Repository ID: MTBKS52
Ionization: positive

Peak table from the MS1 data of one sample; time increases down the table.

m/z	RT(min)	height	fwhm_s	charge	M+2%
541.546	16.85	1.8e1	5	-	-
633.474	16.85	1.5e1	6	-	-
690.672	16.86	4.3e1	4	-	-
399.305	16.86	2.9e1	4	-	-
556.450	16.86	2.7e1	8	-	-
702.558	16.86	2.5e1	3	-	-
576.536	16.87	5.0e1	8	-	-
641.570	16.87	3.9e1	8	-	-
561.498	16.87	3.5e1	3	-	-
146.980	16.87	3.0e1	3	-	-
626.636	16.87	2.9e1	8	-	-
521.473	16.87	2.5e1	4	-	-
683.596	16.87	2.4e1	7	-	-
552.551	16.88	5.6e1	5	-	-
393.302	16.88	4.5e1	6	-	-
536.512	16.88	4.2e1	4	-	-
415.292	16.88	2.9e1	3	-	-
610.188	16.88	2.1e1	3	-	-
674.648	16.89	5.3e1	4	-	-
569.565	16.89	3.3e1	4	-	-
612.528	16.89	3.0e1	5	-	-
553.548	16.89	2.9e1	7	-	-
579.559	16.90	4.6e1	15	-	-
338.347	16.90	3.8e1	4	-	-
611.621	16.90	2.6e1	4	-	-
509.466	16.90	2.3e1	5	-	-
273.167	16.90	2.1e1	10	-	-
111.016	16.90	1.6e1	7	-	-
250.180	16.90	1.5e1	9	-	-
590.561	16.90	5.5e1	6	-	-
731.714	16.90	1.8e1	5	-	-
493.439	16.90	1.3e1	3	-	-
664.645	16.91	5.4e1	7	-	-
565.540	16.91	4.1e1	17	-	-
615.553	16.91	3.6e1	5	-	-
371.290	16.91	2.9e1	3	-	-
399.312	16.91	2.6e1	8	-	-
443.338	16.91	2.6e1	10	-	-
516.446	16.91	1.2e1	5	-	-
540.539	16.92	4.9e1	12	-	-
649.631	16.92	4.3e1	5	-	-
642.584	16.92	4.1e1	8	-	-
574.519	16.92	4.1e1	6	-	-
667.593	16.92	2.1e1	4	-	-
605.562	16.93	5.3e1	14	-	-
637.635	16.93	4.9e1	13	-	-
526.514	16.93	3.7e1	4	-	-
710.680	16.93	3.4e1	3	-	-
671.607	16.93	3.2e1	6	-	-
600.537	16.93	2.9e1	6	-	-
730.710	16.93	2.5e1	4	-	-
752.719	16.93	2.1e1	5	-	-
754.672	16.93	1.7e1	5	-	-
569.457	16.93	1.4e1	5	-	-
581.577	16.94	4.8e1	19	-	-
537.164	16.95	4.2e1	6	-	-
617.561	16.95	4.1e1	4	-	-
613.531	16.95	3.9e1	5	-	-
357.262	16.95	3.8e1	9	-	-
698.642	16.95	2.7e1	6	-	-
658.602	16.95	5.3e1	5	-	-
591.548	16.95	4.3e1	6	-	-
651.648	16.95	4.3e1	5	-	-
589.541	16.95	4.1e1	9	-	-
487.362	16.95	3.4e1	3	-	-
549.499	16.95	3.3e1	12	-	-
539.527	16.95	3.1e1	4	-	-
584.599	16.95	2.7e1	7	-	-
583.597	16.95	2.6e1	6	-	-
538.163	16.95	2.5e1	6	-	-
517.433	16.95	2.4e1	7	-	-
440.357	16.95	1.9e1	5	-	-
688.657	16.96	4.6e1	6	-	-
627.573	16.96	3.6e1	5	-	-
129.992	16.96	1.7e1	6	-	-
406.326	16.97	3.7e1	3	-	-
531.439	16.97	3.0e1	6	-	-
570.591	16.97	3.0e1	7	-	-
217.107	16.97	2.6e1	7	-	-
734.718	16.97	2.3e1	5	-	-
103.961	16.97	1.6e1	5	-	-
563.522	16.98	4.5e1	4	-	-
273.163	16.98	2.8e1	5	-	-
484.386	16.98	2.3e1	7	-	-
509.485	16.98	1.8e1	3	-	-
688.645	16.99	4.6e1	11	-	-
712.661	16.99	3.0e1	4	-	-
750.501	16.99	2.9e1	6	-	-
624.623	17.00	5.2e1	4	-	-
666.653	17.00	5.0e1	6	-	-
672.628	17.00	3.9e1	5	-	-
572.496	17.00	3.8e1	5	-	-
710.689	17.01	2.8e1	5	-	-
595.586	17.01	4.9e1	10	-	-
512.514	17.01	2.6e1	12	-	-
713.643	17.01	2.2e1	10	-	-
603.546	17.02	5.2e1	16	-	-
586.521	17.02	4.2e1	7	-	-
686.648	17.02	3.9e1	8	-	-
549.512	17.02	3.8e1	8	-	-
540.536	17.02	3.6e1	4	-	-
528.412	17.02	2.4e1	3	-	-
555.564	17.02	2.4e1	4	-	-
774.646	17.02	2.2e1	3	-	-
102.092	17.02	1.9e1	10	-	-
605.568	17.03	5.3e1	5	-	-
616.558	17.03	5.2e1	8	-	-
588.543	17.03	4.6e1	3	-	-
540.546	17.03	4.5e1	4	-	-
628.564	17.03	4.1e1	3	-	-
509.477	17.03	2.8e1	3	-	-
758.713	17.03	2.4e1	8	-	-
569.453	17.03	1.5e1	6	-	-
182.193	17.04	5.3e1	3	-	-
617.559	17.04	4.8e1	3	-	-
598.612	17.04	3.3e1	3	-	-
716.683	17.04	3.2e1	4	-	-
473.343	17.04	2.3e1	3	-	-
685.436	17.05	4.3e1	4	-	-
705.524	17.05	2.9e1	3	-	-
374.300	17.05	2.6e1	3	-	-
514.528	17.05	2.6e1	3	-	-
669.591	17.05	2.5e1	3	-	-
544.475	17.05	2.3e1	4	-	-
732.744	17.05	1.8e1	4	-	-
688.474	17.05	1.1e1	5	-	-
360.322	17.06	5.0e1	3	-	-
522.499	17.06	4.7e1	6	-	-
629.560	17.06	4.3e1	4	-	-
733.539	17.06	1.9e1	4	-	-
702.543	17.06	1.7e1	3	-	-
659.607	17.06	5.7e1	3	-	-
574.523	17.06	4.3e1	3	-	-
698.650	17.06	3.8e1	6	-	-
429.314	17.06	3.1e1	7	-	-
703.671	17.06	2.2e1	5	-	-
645.602	17.07	4.7e1	6	-	-
146.984	17.07	4.1e1	13	-	-
687.661	17.07	3.2e1	5	-	-
615.544	17.08	4.9e1	6	-	-
534.494	17.08	4.2e1	8	-	-
357.258	17.08	4.0e1	4	-	-
750.524	17.08	4.0e1	5	-	-
670.604	17.08	3.6e1	9	-	-
498.390	17.08	1.9e1	5	-	-
617.572	17.09	5.6e1	5	-	-
630.575	17.09	5.5e1	8	-	-
704.676	17.09	5.4e1	5	-	-
539.523	17.09	3.5e1	4	-	-
643.592	17.09	3.4e1	3	-	-
570.590	17.09	3.2e1	5	-	-
556.440	17.09	2.3e1	7	-	-
518.461	17.09	2.2e1	9	-	-
756.610	17.09	1.3e1	3	-	-
619.591	17.10	5.3e1	14	-	-
558.478	17.10	3.1e1	7	-	-
415.302	17.10	2.8e1	5	-	-
440.363	17.10	2.4e1	3	-	-
533.366	17.10	1.8e1	8	-	-
690.682	17.11	5.0e1	6	-	-
663.658	17.11	4.9e1	5	-	-
524.513	17.11	4.5e1	7	-	-
679.658	17.11	4.1e1	4	-	-
473.358	17.11	2.5e1	4	-	-
701.658	17.11	2.4e1	3	-	-
102.085	17.11	2.1e1	4	-	-
495.453	17.11	2.0e1	6	-	-
335.279	17.11	1.5e1	7	-	-
600.524	17.12	4.3e1	4	-	-
217.101	17.12	3.1e1	5	-	-
313.234	17.12	2.9e1	5	-	-
466.414	17.12	2.4e1	7	-	-
364.351	17.12	1.7e1	5	-	-
671.600	17.12	4.5e1	6	-	-
561.510	17.12	4.4e1	3	-	-
754.674	17.12	3.2e1	9	-	-
480.447	17.12	2.0e1	7	-	-
645.592	17.13	5.1e1	3	-	-
419.317	17.13	4.3e1	12	-	-
655.584	17.13	4.1e1	17	-	-
553.544	17.13	4.1e1	3	-	-
533.466	17.13	3.0e1	9	-	-
713.654	17.13	2.6e1	3	-	-
366.328	17.13	1.6e1	4	-	-
670.616	17.14	5.1e1	11	-	-
478.429	17.14	2.1e1	4	-	-
659.619	17.15	5.0e1	5	-	-
526.525	17.15	4.8e1	11	-	-
587.517	17.15	4.5e1	4	-	-
677.670	17.15	4.4e1	3	-	-
573.506	17.15	4.0e1	7	-	-
726.661	17.15	3.3e1	9	-	-
612.620	17.15	3.2e1	6	-	-
380.337	17.15	3.0e1	21	-	-
625.651	17.15	2.7e1	4	-	-
484.487	17.15	2.1e1	4	-	-
551.520	17.16	4.8e1	9	-	-
273.167	17.16	2.5e1	3	-	-
526.416	17.16	2.1e1	5	-	-
631.572	17.17	5.4e1	3	-	-
600.536	17.17	5.1e1	13	-	-
710.670	17.17	3.9e1	6	-	-
406.326	17.17	3.7e1	4	-	-
112.087	17.17	3.0e1	30	-	-
509.478	17.17	2.7e1	5	-	-
489.343	17.17	2.3e1	6	-	-
711.682	17.17	2.0e1	4	-	-
589.537	17.17	5.5e1	13	-	-
563.520	17.17	5.1e1	9	-	-
560.512	17.17	4.7e1	6	-	-
510.498	17.17	3.8e1	4	-	-
507.466	17.17	2.4e1	10	-	-
492.448	17.17	2.0e1	7	-	-
704.689	17.18	5.7e1	8	-	-
540.537	17.18	5.6e1	4	-	-
716.675	17.18	4.9e1	6	-	-
641.571	17.18	3.9e1	6	-	-
699.634	17.18	3.9e1	9	-	-
385.295	17.18	3.3e1	5	-	-
520.479	17.19	4.0e1	14	-	-
265.968	17.19	2.7e1	4	-	-
575.531	17.20	4.8e1	5	-	-
597.499	17.20	3.1e1	4	-	-
718.699	17.21	5.4e1	16	-	-
656.594	17.21	5.1e1	15	-	-
537.505	17.21	4.7e1	11	-	-
534.492	17.21	4.6e1	4	-	-
522.495	17.21	4.6e1	9	-	-
561.506	17.21	4.3e1	6	-	-
368.391	17.21	3.1e1	5	-	-
681.594	17.21	3.0e1	4	-	-
265.961	17.21	2.9e1	15	-	-
355.289	17.21	2.4e1	4	-	-
410.349	17.21	1.9e1	4	-	-
470.471	17.21	1.7e1	5	-	-
675.639	17.22	5.0e1	9	-	-
565.533	17.22	4.9e1	6	-	-
401.290	17.22	4.2e1	4	-	-
613.528	17.22	3.8e1	4	-	-
601.532	17.23	5.6e1	12	-	-
718.684	17.23	4.4e1	4	-	-
553.533	17.23	4.2e1	6	-	-
724.661	17.23	3.4e1	3	-	-
468.389	17.23	3.2e1	6	-	-
752.703	17.23	3.0e1	5	-	-
498.503	17.23	2.6e1	6	-	-
543.431	17.23	2.1e1	4	-	-
657.587	17.23	4.6e1	6	-	-
673.623	17.23	4.5e1	3	-	-
730.700	17.23	4.1e1	12	-	-
597.601	17.23	3.8e1	4	-	-
714.669	17.23	3.5e1	3	-	-
226.952	17.23	2.5e1	10	-	-
484.475	17.23	2.4e1	4	-	-
415.305	17.23	2.4e1	5	-	-
684.614	17.24	5.6e1	16	-	-
589.529	17.24	4.8e1	4	-	-
698.637	17.24	4.3e1	4	-	-
547.478	17.24	3.7e1	4	-	-
556.579	17.24	3.6e1	4	-	-
733.721	17.24	2.6e1	5	-	-
355.276	17.24	2.3e1	5	-	-
527.523	17.24	2.1e1	5	-	-
587.520	17.25	4.5e1	6	-	-
406.335	17.25	3.4e1	4	-	-
129.992	17.25	2.5e1	16	-	-
444.340	17.25	2.0e1	4	-	-
182.194	17.26	5.4e1	11	-	-
746.573	17.26	2.9e1	6	-	-
407.324	17.26	1.7e1	4	-	-
765.766	17.26	1.4e1	4	-	-
642.585	17.27	4.9e1	16	-	-
546.488	17.27	4.3e1	11	-	-
102.128	17.27	3.7e1	24	-	-
482.415	17.27	3.1e1	4	-	-
530.458	17.27	2.9e1	6	-	-
480.438	17.27	2.1e1	3	-	-
603.553	17.28	5.5e1	7	-	-
643.585	17.28	4.7e1	5	-	-
537.516	17.28	3.7e1	7	-	-
391.278	17.28	2.7e1	13	-	-
424.367	17.28	2.5e1	9	-	-
446.323	17.28	1.4e1	3	-	-
645.603	17.28	5.2e1	6	-	-
670.617	17.28	5.0e1	4	-	-
627.546	17.28	4.9e1	4	-	-
724.676	17.28	3.6e1	6	-	-
558.497	17.28	3.2e1	5	-	-
586.524	17.29	4.2e1	4	-	-
484.380	17.29	2.6e1	5	-	-
701.651	17.29	2.3e1	5	-	-
598.611	17.30	4.1e1	6	-	-
217.103	17.30	3.1e1	7	-	-
525.518	17.30	2.6e1	3	-	-
514.522	17.30	2.3e1	3	-	-
633.606	17.31	5.0e1	3	-	-
522.485	17.31	4.3e1	7	-	-
706.693	17.31	4.1e1	3	-	-
706.494	17.31	3.1e1	6	-	-
699.627	17.31	2.8e1	4	-	-
1347.859	17.31	2.5e1	5	-	-
1357.935	17.31	2.0e1	3	-	-
659.615	17.32	4.8e1	3	-	-
581.571	17.33	5.4e1	5	-	-
714.654	17.33	4.7e1	4	-	-
399.312	17.33	4.1e1	6	-	-
487.363	17.33	3.5e1	7	-	-
711.662	17.33	2.8e1	2	-	-
415.302	17.33	2.8e1	3	-	-
226.953	17.33	2.0e1	8	-	-
499.398	17.33	1.3e1	4	-	-
575.520	17.34	4.5e1	6	-	-
749.523	17.34	3.8e1	3	-	-
597.613	17.34	3.7e1	4	-	-
723.658	17.34	3.4e1	5	-	-
410.336	17.34	1.4e1	4	-	-
663.643	17.34	4.9e1	5	-	-
844.635	17.34	3.8e1	3	-	-
561.495	17.34	3.8e1	3	-	-
583.575	17.34	3.6e1	6	-	-
685.641	17.34	3.0e1	6	-	-
726.684	17.34	2.5e1	9	-	-
671.596	17.35	4.3e1	4	-	-
628.562	17.35	3.7e1	4	-	-
810.723	17.35	1.6e1	7	-	-
615.539	17.37	5.1e1	9	-	-
551.526	17.37	4.6e1	8	-	-
544.475	17.37	2.7e1	8	-	-
488.364	17.37	1.7e1	2	-	-
526.531	17.38	4.6e1	5	-	-
673.634	17.38	3.9e1	8	-	-
406.331	17.38	3.7e1	12	-	-
521.469	17.38	3.3e1	13	-	-
542.564	17.38	2.5e1	9	-	-
575.393	17.38	1.8e1	5	-	-
641.558	17.39	3.3e1	4	-	-
571.486	17.39	3.2e1	7	-	-
567.561	17.39	5.6e1	2	-	-
522.492	17.39	4.3e1	4	-	-
494.461	17.39	2.9e1	14	-	-
453.397	17.39	1.6e1	6	-	-
540.535	17.40	5.3e1	6	-	-
687.636	17.40	4.9e1	13	-	-
589.543	17.40	4.4e1	3	-	-
575.535	17.40	3.6e1	5	-	-
713.647	17.40	2.8e1	3	-	-
517.427	17.40	2.6e1	7	-	-
473.346	17.40	2.6e1	6	-	-
563.531	17.41	5.4e1	8	-	-
540.546	17.41	5.0e1	5	-	-
539.529	17.41	3.6e1	5	-	-
743.480	17.41	2.7e1	3	-	-
506.465	17.41	2.5e1	7	-	-
524.507	17.42	5.3e1	22	1	-
526.520	17.42	4.3e1	4	-	-
615.555	17.42	4.1e1	6	-	-
443.328	17.42	3.1e1	7	-	-
468.405	17.42	2.4e1	6	-	-
555.574	17.42	2.3e1	4	-	-
170.096	17.42	1.4e1	3	-	-
637.623	17.43	5.5e1	6	-	-
553.545	17.43	4.6e1	9	-	-
708.714	17.43	4.3e1	6	-	-
510.495	17.43	3.4e1	6	-	-
667.692	17.43	2.7e1	4	-	-
693.474	17.43	1.9e1	4	-	-
661.627	17.44	5.6e1	15	-	-
583.588	17.44	4.4e1	4	-	-
357.261	17.44	4.4e1	31	-	-
599.520	17.44	3.8e1	16	-	-
508.473	17.44	3.8e1	9	-	-
512.504	17.44	3.7e1	6	-	-
265.964	17.44	3.3e1	5	-	-
571.466	17.44	3.2e1	5	-	-
507.457	17.44	2.9e1	3	-	-
703.664	17.45	2.6e1	3	-	-
480.443	17.45	2.4e1	4	-	-
575.521	17.45	5.4e1	4	-	-
684.198	17.45	3.3e1	9	1	-
380.338	17.45	2.3e1	5	-	-
778.746	17.45	2.0e1	3	-	-
492.446	17.45	2.0e1	6	-	-
514.526	17.45	1.9e1	5	-	-
341.265	17.45	1.5e1	3	-	-
587.517	17.46	5.2e1	5	-	-
670.605	17.46	5.1e1	11	-	-
535.493	17.46	3.9e1	12	-	-
401.286	17.46	3.4e1	6	-	-
273.169	17.46	2.4e1	6	-	-
621.413	17.46	2.2e1	6	-	-
485.373	17.46	1.6e1	4	-	-
612.535	17.47	3.9e1	4	-	-
498.493	17.47	3.5e1	6	-	-
711.643	17.47	2.5e1	3	-	-
723.497	17.47	2.0e1	3	-	-
765.525	17.48	5.1e1	4	-	-
702.681	17.48	4.7e1	5	-	-
694.479	17.48	4.6e1	5	-	-
572.507	17.48	3.9e1	5	-	-
569.465	17.48	1.8e1	4	-	-
